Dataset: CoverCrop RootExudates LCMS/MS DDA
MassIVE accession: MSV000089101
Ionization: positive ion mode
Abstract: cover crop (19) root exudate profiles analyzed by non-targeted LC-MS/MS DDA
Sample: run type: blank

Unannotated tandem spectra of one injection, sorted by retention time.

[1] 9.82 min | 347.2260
81.0742	0.304
107.0844	0.304
109.1013	0.565
137.1001	0.797
175.9830	0.348
189.1269	0.391
191.1697	0.623
205.1635	0.464
205.1854	0.333
217.1206	0.319
221.1667	0.638
225.1662	0.348
229.1014	0.348
237.1700	0.362
247.1746	0.522
266.2167	0.319
285.0183	0.435
289.1447	0.449
306.2048	0.435
307.2047	1.000
307.2213	0.391
319.1587	0.319

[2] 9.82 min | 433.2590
123.1240	0.150
145.1086	0.192
199.1608	0.150
207.1582	0.137
212.1020	0.214
252.9731	0.150
261.1837	0.154
312.1243	0.184
317.2437	0.304
319.1859	0.158
333.2257	0.141
345.2845	0.645
357.2486	0.175
371.2840	0.183
375.2483	0.315
375.2807	0.262
375.3091	0.145
388.2685	0.351
389.2958	0.162
393.2639	0.171
415.2872	1.000
416.2704	0.154

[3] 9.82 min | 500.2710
71.0943	0.438
95.0524	0.438
102.0665	0.438
109.0646	0.596
133.0908	0.494
149.1430	0.663
227.1889	0.843
287.1505	1.000
316.1628	0.416
331.6893	0.775
333.2628	0.596
383.2281	0.438
389.4542	0.461
394.2679	0.517
396.1955	0.719
417.8366	0.393
429.2683	0.472
438.2573	0.382
443.3760	0.393
455.0956	0.506
455.3130	0.416
482.3179	0.607

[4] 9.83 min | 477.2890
177.0981	0.318
207.1371	0.291
217.1969	0.312
223.1463	0.298
319.2293	0.367
364.2565	0.540
373.2513	0.395
375.2584	0.298
389.3060	0.554
389.3464	0.879
393.2255	0.374
403.2880	0.346
415.3557	0.589
417.2290	0.360
417.2518	0.291
417.2989	1.000
419.2747	0.717
436.2360	0.305
437.1732	0.416
437.2032	0.678
437.2760	0.464
459.3461	0.312

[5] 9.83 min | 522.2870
113.0630	0.705
153.0563	0.671
195.0977	0.689
215.0916	0.722
216.0908	0.606
235.1106	0.525
240.0953	0.508
279.1920	0.771
289.1895	0.541
297.0768	0.606
301.1617	0.541
301.2233	0.689
335.1973	0.745
349.2292	0.639
380.2241	0.623
397.1982	0.590
403.2731	0.672
408.2013	0.722
421.1189	0.574
449.3359	1.000
463.2982	0.689
505.3343	0.950

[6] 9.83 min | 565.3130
123.0421	0.366
177.0936	0.216
223.0941	0.205
259.1200	0.244
267.1281	0.211
307.2232	0.333
320.2262	0.333
333.2048	0.255
353.2009	0.361
355.2056	0.216
413.2768	0.228
419.2860	0.216
431.2694	0.200
441.8161	0.289
461.3199	0.289
464.3684	0.205
484.1140	0.194
504.4171	0.239
517.3986	0.250
523.3043	0.250
547.2761	0.228
565.3157	1.000

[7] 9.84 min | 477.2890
128.0696	0.234
147.1283	0.255
181.0876	0.281
195.1397	0.245
221.1159	0.245
317.9651	0.271
319.2221	0.396
363.2499	0.328
389.3087	0.234
389.3369	0.432
389.3495	0.323
392.2620	0.234
417.2547	0.318
417.2969	1.000
418.3023	0.255
419.2830	0.852
419.3065	0.795
431.3275	0.271
433.3145	0.229
434.3195	0.245
441.3314	0.453
477.2855	0.678

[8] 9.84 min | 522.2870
83.0911	0.356
133.0907	0.390
139.0797	0.347
163.0788	0.330
209.0920	0.373
209.1189	0.449
215.0881	0.322
223.1042	0.356
237.1487	0.423
238.1845	0.296
251.1648	0.381
259.2017	0.296
269.1815	0.305
278.0770	0.313
311.1393	1.000
344.2691	0.441
357.2181	0.568
367.1763	0.500
395.2336	0.347
463.3197	0.330
465.3514	0.356
481.3267	0.517

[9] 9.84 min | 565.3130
119.0849	0.269
165.1630	0.211
195.0894	0.280
197.1243	0.206
259.1165	1.000
275.1628	0.486
314.3542	0.291
322.2186	0.229
327.2171	0.217
337.2187	0.303
377.2271	0.322
379.2160	0.309
393.2098	0.411
409.2210	0.269
453.2321	0.223
498.1543	0.223
503.9348	0.229
505.3228	0.404
505.3410	0.304
505.3575	0.218
524.3041	0.240
531.6235	0.194

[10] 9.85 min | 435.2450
135.1168	0.313
165.0935	0.429
192.1203	0.319
211.1255	0.460
221.1172	0.675
237.1507	0.411
263.1678	0.356
264.1206	0.343
268.2351	0.270
319.1994	0.431
321.2002	0.503
347.2924	0.303
348.2513	0.331
375.2955	0.386
377.2222	0.705
377.2350	0.767
377.2662	1.000
395.1928	0.331
395.2141	0.282
417.2604	0.343
417.2977	0.362
418.2531	0.296

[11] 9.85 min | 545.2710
135.0451	0.436
181.0805	0.500
191.1828	0.551
277.0971	0.974
293.1329	0.449
319.1958	0.513
332.2525	0.423
333.1667	0.731
367.2041	0.859
371.1874	0.692
373.2029	0.462
378.1725	0.526
413.2530	0.603
418.6881	0.487
458.3292	0.551
458.3605	0.500
474.3028	0.628
485.3360	1.000
505.2996	0.756
527.3580	0.628
527.4066	0.603
535.5058	0.436

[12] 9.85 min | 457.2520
125.1026	0.669
187.1311	0.865
231.0888	0.865
254.0008	0.418
255.0517	0.614
263.1040	0.865
268.1429	0.474
275.1005	0.586
275.1194	1.000
287.1715	0.628
291.1321	0.405
319.1883	0.572
343.1952	0.656
352.1600	0.628
353.9331	0.558
361.8051	0.474
370.2488	0.530
395.2555	0.614
411.0910	0.474
417.2328	0.921
417.2623	0.642
422.2625	0.837

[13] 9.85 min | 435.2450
140.0801	0.206
170.0995	0.171
177.1297	0.290
249.1744	0.228
264.1699	0.276
287.1348	0.175
305.2158	0.268
319.1843	0.246
321.2041	0.167
322.2138	0.254
347.2621	0.275
361.2415	0.184
363.2577	0.149
371.2754	0.281
375.2601	0.316
377.2321	0.702
377.2699	0.678
378.2238	0.167
378.2759	0.167
394.2799	0.250
395.2623	0.202
417.2943	1.000

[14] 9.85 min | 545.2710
123.0772	0.849
123.0834	0.547
207.1102	0.566
211.1948	0.736
225.0087	0.547
249.1151	0.641
277.1465	0.623
314.0146	0.623
315.2509	0.831
333.2140	0.717
360.1911	0.641
391.2023	0.717
406.2824	0.831
417.2639	0.585
432.2361	1.000
458.2899	0.585
464.0870	0.604
480.2098	0.755
485.2871	0.736
485.3250	0.606
515.2764	0.547
527.3499	0.547

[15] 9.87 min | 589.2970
119.0855	0.216
193.0949	0.269
223.0921	0.216
243.1364	0.246
285.0577	0.306
301.1509	0.246
335.2269	0.239
337.2025	0.634
341.1664	0.269
392.2346	0.299
402.3429	0.231
419.2757	0.261
455.1443	0.918
484.2791	0.261
501.4012	0.366
506.3477	0.231
508.2023	0.246
516.1744	0.239
529.3502	1.000
549.3217	0.560
553.3961	0.321
572.3635	0.231

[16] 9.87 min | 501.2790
133.0654	0.128
153.0615	0.103
179.1111	0.096
185.1134	0.148
216.0427	0.180
225.0629	0.106
243.0891	0.151
275.1203	0.116
313.8186	0.128
319.1355	1.000
320.1548	0.093
346.1482	0.103
352.1922	0.109
359.2621	0.106
375.2584	0.116
379.2782	0.096
383.1698	0.141
396.1842	0.116
443.2740	0.125
443.2969	0.279
484.2489	0.128
491.2742	0.122

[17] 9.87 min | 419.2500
184.1075	0.348
193.0744	0.420
193.0827	0.448
201.1730	0.584
221.1152	0.348
231.2039	0.367
265.1830	0.546
277.2123	0.358
289.1797	0.377
291.1775	0.377
319.2180	0.396
320.2413	0.424
321.2039	0.358
359.2498	0.857
361.2318	0.537
361.2635	0.561
379.2251	0.690
401.2965	0.456
401.3115	1.000
402.2495	0.358
402.2913	0.857
419.2484	0.517

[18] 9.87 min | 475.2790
144.0862	0.200
155.0489	0.190
165.0933	0.211
209.0770	0.232
223.0991	0.268
236.1443	0.258
277.1802	0.211
286.1520	0.184
313.2141	0.221
337.1992	0.226
377.2627	0.237
387.3215	0.652
389.3188	0.237
393.1635	0.200
393.1935	0.205
415.2538	0.607
415.2895	0.496
416.2805	0.295
417.3034	0.579
448.0500	0.211
457.3261	1.000
458.3075	0.347

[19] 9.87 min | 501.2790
132.1145	0.147
147.1201	0.090
163.1052	0.084
233.0609	0.120
250.1148	0.128
275.1161	0.179
319.1351	1.000
319.1483	0.319
320.1374	0.103
321.8990	0.130
369.2940	0.160
378.1575	0.109
393.2250	0.098
397.1907	0.089
397.2077	0.225
410.2665	0.149
413.2830	0.122
428.8175	0.168
458.3160	0.095
458.3328	0.098
461.2850	0.149
465.2300	0.212

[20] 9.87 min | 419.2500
113.1032	0.340
141.0863	0.360
175.1182	0.350
179.0744	1.000
203.1092	0.379
207.1022	0.379
219.1338	0.466
221.1126	0.448
256.1928	0.340
273.2937	0.340
279.1619	0.369
293.1885	0.496
308.2101	0.535
338.2879	0.885
342.2320	0.680
345.2443	0.330
359.2513	0.778
361.2332	0.982
361.2694	0.875
361.2871	0.612
369.2407	0.311
379.2265	0.340

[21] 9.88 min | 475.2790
121.1015	0.180
158.0428	0.208
175.0401	0.204
277.1842	0.204
302.2608	0.194
337.2084	0.333
351.1465	0.516
375.2780	0.213
381.3251	0.369
387.3382	0.346
388.3199	0.189
394.1462	0.199
413.3649	0.226
415.2874	0.223
417.2639	1.000
417.2935	0.909
418.3045	0.208
434.2834	0.199
435.2049	0.261
435.2870	0.438
457.3042	0.223
457.3344	0.265

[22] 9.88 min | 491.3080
123.0684	0.408
123.0784	0.305
125.0631	0.308
179.1035	0.628
263.1629	0.343
294.2482	0.276
303.2245	0.383
319.2238	0.542
374.2769	0.339
389.3023	0.320
391.2827	0.810
401.1358	0.326
403.2932	0.301
410.1580	0.546
419.2781	0.371
429.3461	0.509
431.2733	1.000
431.2942	0.326
433.2880	0.640
451.2490	0.578
451.2822	0.439
473.3022	0.433

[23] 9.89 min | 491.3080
233.1564	0.055
249.1730	0.051
250.0183	0.059
263.1721	0.075
265.1418	0.060
265.1893	0.049
319.2161	0.089
319.2266	0.056
335.1888	0.086
345.2740	0.063
373.2663	0.051
377.2758	0.105
381.2166	0.049
391.2942	0.051
395.1405	0.059
431.2768	0.223
431.2952	0.130
431.3144	0.090
432.2791	0.127
433.3070	0.073
445.3175	0.064
491.3037	1.000

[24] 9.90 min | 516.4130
117.0742	0.022
119.0936	0.023
121.0644	0.017
127.0722	0.014
203.1075	0.031
217.2007	0.013
253.1521	0.013
259.2540	0.017
266.1668	0.014
288.1896	0.021
319.1764	0.024
342.7447	0.020
351.1977	0.022
393.1254	0.032
399.2655	0.021
407.2603	0.018
433.2170	0.014
436.2503	0.014
459.3053	0.022
498.4309	1.000
499.2375	0.028
499.4354	0.229

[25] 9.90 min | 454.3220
100.0736	0.105
100.1145	0.136
110.0642	0.112
111.0459	0.188
128.0698	0.270
128.0780	0.313
129.0521	0.163
129.0611	0.106
208.2089	0.381
209.2124	0.107
210.1476	1.000
211.1553	0.117
227.1993	0.139
299.0832	0.094
308.2852	0.150
308.2968	0.579
309.3008	0.281
326.3068	0.271
336.2621	0.292
372.1600	0.146
396.1902	0.084
436.3405	0.090

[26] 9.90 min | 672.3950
89.0582	0.554
105.0668	0.340
105.0732	0.475
121.0671	0.289
133.0874	1.000
147.0766	0.284
177.1114	0.621
181.0836	0.468
221.1428	0.811
225.1232	0.716
225.1346	0.349
249.1322	0.385
252.1429	0.290
269.1626	0.408
373.2181	0.361
419.2957	0.432
549.3198	0.361
551.3170	0.443
613.3169	0.294
633.2101	0.314
655.3751	0.394
655.3975	0.455

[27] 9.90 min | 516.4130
117.0955	0.030
206.1267	0.044
221.1618	0.029
247.2526	0.026
265.1490	0.026
275.0832	0.029
359.1799	0.030
363.2275	0.043
381.3117	0.026
389.2043	0.028
398.3617	0.039
399.3325	0.030
404.2598	0.035
410.9800	0.030
416.2430	0.052
457.2632	0.038
475.2354	0.026
475.2698	0.026
476.2530	0.032
498.4302	1.000
499.4367	0.369
507.7602	0.030

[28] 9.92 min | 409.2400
109.0995	0.361
111.0428	0.311
111.0546	0.644
111.0815	0.544
125.0977	0.433
129.0630	0.522
149.1438	0.455
165.0595	0.378
167.1448	0.345
182.1624	0.367
212.0982	0.378
216.1806	0.555
250.1016	0.422
274.0918	0.400
293.1719	0.389
295.1959	0.311
310.1733	0.311
321.2467	0.300
349.1752	0.300
349.2391	0.511
351.2912	1.000
371.1611	0.345

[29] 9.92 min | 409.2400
89.0615	0.353
95.0877	0.371
107.0870	0.638
109.1109	1.000
123.0430	0.257
131.0795	0.267
139.0725	0.276
148.1136	0.467
149.0973	0.390
206.1948	0.400
222.1262	0.419
224.0224	0.286
227.0895	0.276
240.1676	0.333
254.0851	0.305
295.1352	0.400
307.2337	0.314
321.2489	0.295
347.2648	0.314
391.2246	0.286
392.2700	0.295
392.3546	0.314

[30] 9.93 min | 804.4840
89.0592	0.044
105.0703	0.114
133.0857	0.218
149.0984	0.108
175.0948	0.064
177.1187	0.080
221.1416	0.054
225.1307	0.171
249.1266	0.038
269.1591	0.040
373.2150	0.169
374.2133	0.043
417.2291	0.055
417.2508	0.058
683.4031	0.062
684.4002	0.034
744.4484	0.032
756.9001	0.035
787.4531	0.244
787.4771	0.193
788.4667	0.341
804.4897	1.000

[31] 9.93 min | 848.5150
89.0571	0.055
105.0705	0.032
105.0761	0.024
131.0858	0.035
133.0860	0.257
149.0965	0.032
175.1019	0.030
177.1122	0.158
221.1377	0.027
223.1080	0.028
225.1298	0.199
265.1663	0.100
309.1909	0.030
329.1930	0.046
373.2164	0.086
374.2250	0.028
656.4053	0.024
727.4228	0.059
728.4198	0.029
831.4935	0.315
832.5008	0.232
848.5156	1.000

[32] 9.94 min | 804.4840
89.0596	0.192
133.0844	0.298
133.0905	0.124
147.0825	0.074
177.1148	0.238
221.1354	0.088
225.1254	0.405
226.1308	0.056
265.1730	0.075
313.1690	0.054
327.1744	0.047
373.2195	0.129
418.2465	0.068
431.2803	0.053
683.3951	0.090
684.3912	0.049
787.4509	0.199
787.4792	0.247
788.4565	0.127
788.4913	0.118
795.3890	0.075
804.4925	1.000

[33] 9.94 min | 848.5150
89.0641	0.044
105.0712	0.055
133.0855	0.218
133.0952	0.068
134.0876	0.035
147.0797	0.048
177.1120	0.080
221.1402	0.041
225.1289	0.138
226.1325	0.044
249.1310	0.039
251.1510	0.037
269.1557	0.035
309.1942	0.034
373.2140	0.130
489.3004	0.032
727.4324	0.049
727.4506	0.035
728.4364	0.043
831.4946	0.343
832.4968	0.183
848.5154	1.000

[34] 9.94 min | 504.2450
105.0691	1.000
179.1115	0.507
235.1319	0.389
271.1628	0.429
324.1521	0.419
375.2071	0.459
430.2790	0.478
445.3106	0.509
460.2440	0.606

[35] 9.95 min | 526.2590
105.0688	1.000
474.2404	0.594

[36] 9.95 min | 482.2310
105.0712	1.000
113.0633	0.476
141.0576	0.340
153.0955	0.553
193.0352	0.369
200.0991	0.699
227.2037	0.709
230.1920	0.359
233.8178	0.437
245.0446	0.320
265.1446	0.320
265.1573	0.379
324.1555	0.476
375.2018	0.408
385.2000	0.398
398.2921	0.806
411.1862	0.476
420.2288	0.398
421.2639	0.573
446.1954	0.340
464.2974	0.320
465.2901	0.388

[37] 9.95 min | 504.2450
105.0712	1.000
315.1745	0.277
331.1624	0.282
452.7344	0.308
453.2430	0.291

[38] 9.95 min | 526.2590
526.2816	1.000
526.3315	0.009

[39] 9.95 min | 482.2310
89.0600	0.474
105.0679	0.918
106.0754	0.395
147.0795	0.514
170.0964	0.543
183.1009	0.375
192.0935	0.464
199.1023	0.494
204.0278	0.395
225.1609	0.563
227.2001	1.000
227.2182	0.385
243.1166	0.405
265.1324	0.405
275.2130	0.415
387.7387	0.484
401.2426	0.385
408.3267	0.503
419.2241	0.405
435.2174	0.385
436.2288	0.543
456.3163	0.484

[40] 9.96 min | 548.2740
548.2932	1.000
548.3521	0.012
548.3698	0.006
548.3942	0.005

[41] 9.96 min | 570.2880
570.3074	1.000
570.3649	0.005

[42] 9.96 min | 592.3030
592.3204	1.000
592.3866	0.010

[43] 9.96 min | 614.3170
614.3337	1.000

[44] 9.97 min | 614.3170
614.3334	1.000
614.4047	0.009

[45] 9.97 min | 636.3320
636.3467	1.000
636.3973	0.011
636.4357	0.006

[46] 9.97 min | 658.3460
658.3593	1.000
658.4312	0.008

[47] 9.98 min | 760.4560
89.0597	0.200
105.0704	0.424
133.0850	0.844
133.0916	0.290
177.1124	0.741
221.1431	0.170
223.1154	0.160
225.1268	0.390
225.1384	0.129
251.1466	0.177
265.1640	0.141
269.1569	0.214
373.2166	0.807
374.2167	0.166
639.3723	0.554
640.3677	0.224
640.3892	0.304
720.3433	0.142
743.4309	0.978
744.4249	0.220
744.4527	0.295
760.4638	1.000

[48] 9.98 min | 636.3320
636.3461	1.000

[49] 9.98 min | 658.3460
658.3587	1.000
658.4214	0.008

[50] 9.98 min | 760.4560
89.0580	0.137
105.0706	0.506
131.0718	0.244
133.0877	1.000
177.1125	0.541
225.1259	0.290
251.1431	0.107
265.1606	0.117
269.1528	0.182
313.1805	0.165
373.2187	0.767
417.2513	0.103
639.3776	0.623
640.3667	0.161
699.4171	0.104
719.3298	0.296
720.3478	0.301
743.4227	0.303
743.4461	0.364
744.4390	0.275
744.4719	0.097
760.4591	0.690

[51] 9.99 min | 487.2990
365.1467	1.000

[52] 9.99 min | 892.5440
89.0600	0.028
105.0682	0.022
133.0863	0.112
175.0983	0.013
177.1126	0.061
221.1377	0.020
225.1287	0.026
251.1398	0.016
269.1512	0.011
309.1907	0.021
313.1851	0.009
329.1953	0.013
353.2144	0.010
357.2086	0.013
373.2176	0.052
374.2182	0.010
771.4538	0.044
772.4460	0.012
772.4703	0.015
875.5148	0.225
876.5203	0.141
892.5396	1.000

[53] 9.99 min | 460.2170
105.0659	0.448
105.0724	1.000
139.0780	0.294
162.1312	0.334
191.1492	0.344
201.1663	0.344
243.1395	0.334
246.1662	0.273
251.1579	0.273
275.1245	0.405
289.2471	0.273
296.1378	0.385
333.2094	0.334
357.3441	0.314
379.1714	0.436
397.2773	0.284
414.2720	0.375
419.2058	0.696
419.2280	0.304
419.3285	0.354
443.2621	0.284
443.2887	0.476

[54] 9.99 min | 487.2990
365.1457	1.000
366.1537	0.040
383.1584	0.055
406.1717	0.043

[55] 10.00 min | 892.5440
89.0588	0.020
105.0680	0.017
105.0763	0.023
133.0858	0.068
175.0995	0.010
177.1131	0.055
221.1372	0.020
225.1262	0.025
265.1734	0.012
269.1544	0.010
309.1908	0.015
353.2183	0.015
373.2147	0.037
373.2352	0.009
374.2223	0.014
397.2438	0.011
417.2440	0.020
441.2648	0.010
771.4486	0.022
875.5158	0.234
876.5193	0.110
892.5414	1.000

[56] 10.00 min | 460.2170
105.0721	0.706
125.0616	0.383
133.0939	0.618
181.9905	0.692
184.1026	0.486
193.1208	0.721
209.0617	0.500
219.2138	0.559
224.1619	0.500
228.1309	0.500
247.1755	0.486
265.2001	0.397
266.1258	1.000
272.1202	0.486
287.1514	0.549
305.2329	0.412
322.1103	0.486
347.2224	0.441
357.6568	0.677
377.6865	0.721
401.2543	0.530
444.2661	0.471

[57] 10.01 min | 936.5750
89.0593	0.007
89.0644	0.016
105.0682	0.010
117.0883	0.008
131.0800	0.009
133.0863	0.043
177.1116	0.038
221.1428	0.019
224.1715	0.007
225.1244	0.022
265.1659	0.007
269.1523	0.007
295.1757	0.007
309.1819	0.006
353.2159	0.010
373.2192	0.046
401.2390	0.008
441.2754	0.009
815.4716	0.013
919.5433	0.130
920.5454	0.083
936.5668	1.000

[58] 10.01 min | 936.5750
89.0580	0.013
105.0716	0.009
133.0882	0.078
177.1082	0.017
177.1207	0.031
219.1252	0.009
221.1376	0.018
265.1647	0.018
313.1817	0.009
353.2184	0.019
373.2057	0.011
374.2182	0.011
401.2290	0.010
402.2412	0.011
415.2462	0.017
441.2681	0.010
592.3073	0.010
746.4335	0.012
913.0741	0.016
919.5428	0.128
920.5468	0.097
936.5688	1.000

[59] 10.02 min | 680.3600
680.3723	1.000
680.4958	0.005

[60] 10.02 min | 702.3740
702.3853	1.000

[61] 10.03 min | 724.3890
724.3985	1.000

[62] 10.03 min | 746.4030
227.1932	0.006
227.2061	0.007
746.4111	1.000

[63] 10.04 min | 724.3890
133.0938	0.006
724.3994	1.000
